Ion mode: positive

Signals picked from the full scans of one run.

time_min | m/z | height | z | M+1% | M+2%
14.36 | 664.650 | 1.8e1 | - | - | -
14.37 | 195.987 | 1.8e1 | - | - | -
14.38 | 139.990 | 6.2e1 | - | - | -
14.39 | 355.268 | 3.1e1 | - | - | -
14.39 | 145.963 | 3.1e1 | - | - | -
14.40 | 550.523 | 2.9e1 | - | - | -
14.40 | 524.520 | 2.7e1 | - | - | -
14.40 | 187.975 | 8.4e0 | - | - | -
14.41 | 498.483 | 1.5e1 | - | - | -
14.41 | 656.601 | 1.3e1 | - | - | -
14.41 | 655.659 | 5.1e0 | - | - | -
14.42 | 188.976 | 1.5e1 | - | - | -
14.43 | 505.417 | 1.2e1 | - | - | -
14.43 | 113.017 | 5.2e1 | - | - | -
14.43 | 478.439 | 3.0e1 | - | - | -
14.43 | 165.985 | 2.2e1 | - | - | -
14.43 | 100.013 | 1.9e1 | - | - | -
14.44 | 110.019 | 5.1e1 | - | - | -
14.44 | 607.575 | 2.1e1 | - | - | -
14.45 | 186.982 | 8.6e1 | - | - | -
14.45 | 492.432 | 2.7e1 | - | - | -
14.45 | 660.624 | 2.4e1 | - | - | -
14.45 | 241.881 | 2.3e1 | - | - | -
14.45 | 454.421 | 1.5e1 | - | - | -
14.46 | 531.383 | 1.3e1 | - | - | -
14.48 | 101.068 | 4.4e1 | - | - | -
14.48 | 644.601 | 1.8e1 | - | - | -
14.48 | 522.483 | 3.3e1 | - | - | -
14.49 | 568.560 | 3.0e1 | - | - | -
14.50 | 479.429 | 1.4e1 | - | - | -
14.51 | 580.582 | 3.3e1 | - | - | -
14.51 | 101.015 | 1.0e1 | - | - | -
14.52 | 143.958 | 6.6e1 | - | - | -
14.52 | 113.966 | 1.8e1 | - | - | -
14.54 | 526.510 | 2.3e1 | - | - | -
14.54 | 114.020 | 1.8e1 | - | - | -
14.54 | 609.627 | 1.6e1 | - | - | -
14.54 | 140.947 | 1.2e1 | - | - | -
14.54 | 490.439 | 1.9e1 | - | - | -
14.54 | 654.616 | 1.3e1 | - | - | -
14.56 | 110.022 | 4.7e1 | - | - | -
14.56 | 101.075 | 4.1e1 | - | - | -
14.56 | 293.892 | 8.5e0 | - | - | -
14.57 | 100.510 | 5.7e1 | - | - | -
14.57 | 620.611 | 3.5e1 | - | - | -
14.57 | 468.440 | 3.4e1 | - | - | -
14.58 | 140.997 | 5.3e1 | - | - | -
14.58 | 592.573 | 3.9e1 | - | - | -
14.59 | 588.547 | 3.1e1 | - | - | -
14.59 | 531.450 | 1.9e1 | - | - | -
14.60 | 101.070 | 5.3e1 | - | - | -
14.60 | 508.484 | 4.9e1 | - | - | -
14.60 | 560.507 | 4.2e1 | - | - | -
14.60 | 623.669 | 1.3e1 | - | - | -
14.61 | 506.464 | 4.6e1 | - | - | -
14.61 | 185.994 | 1.6e1 | - | - | -
14.62 | 183.962 | 2.0e1 | - | - | -
14.62 | 180.976 | 1.0e1 | - | - | -
14.63 | 576.519 | 3.1e1 | - | - | -
14.63 | 443.322 | 1.5e1 | - | - | -
14.63 | 113.972 | 9.0e0 | - | - | -
14.63 | 471.500 | 7.1e0 | - | - | -
14.64 | 520.484 | 5.1e1 | - | - | -
14.64 | 456.424 | 1.9e1 | - | - | -
14.65 | 114.011 | 1.5e1 | - | - | -
14.65 | 622.617 | 4.8e1 | - | - | -
14.65 | 570.607 | 1.8e1 | - | - | -
14.66 | 142.989 | 2.9e1 | - | - | -
14.66 | 636.617 | 2.5e1 | - | - | -
14.66 | 643.607 | 1.4e1 | - | - | -
14.66 | 680.642 | 1.4e1 | - | - | -
14.67 | 562.533 | 3.5e1 | - | - | -
14.67 | 560.485 | 2.5e1 | - | - | -
14.68 | 608.617 | 4.3e1 | - | - | -
14.68 | 676.661 | 2.1e1 | - | - | -
14.69 | 637.306 | 6.2e1 | - | - | -
14.69 | 468.454 | 4.5e1 | - | - | -
14.69 | 528.454 | 1.6e1 | - | - | -
14.70 | 606.580 | 3.8e1 | - | - | -
14.70 | 586.552 | 3.0e1 | - | - | -
14.70 | 584.641 | 1.3e1 | - | - | -
14.71 | 618.568 | 2.9e1 | - | - | -
14.71 | 185.988 | 1.8e1 | - | - | -
14.72 | 492.453 | 5.4e1 | - | - | -
14.73 | 400.344 | 9.1e0 | - | - | -
14.74 | 113.019 | 5.5e1 | - | - | -
14.75 | 590.537 | 3.9e1 | - | - | -
14.75 | 478.465 | 2.6e1 | - | - | -
14.76 | 111.522 | 8.9e1 | - | - | -
14.76 | 101.070 | 4.9e1 | - | - | -
14.76 | 112.519 | 4.6e1 | - | - | -
14.76 | 660.674 | 2.1e1 | - | - | -
14.76 | 528.507 | 2.0e1 | - | - | -
14.76 | 518.465 | 4.2e1 | - | - | -
14.76 | 624.606 | 2.9e1 | - | - | -
14.77 | 602.530 | 2.7e1 | - | - | -
14.79 | 481.439 | 1.9e1 | - | - | -
14.79 | 245.876 | 1.3e1 | - | - | -
14.80 | 594.587 | 5.9e1 | - | - | -
14.80 | 610.613 | 4.2e1 | - | - | -
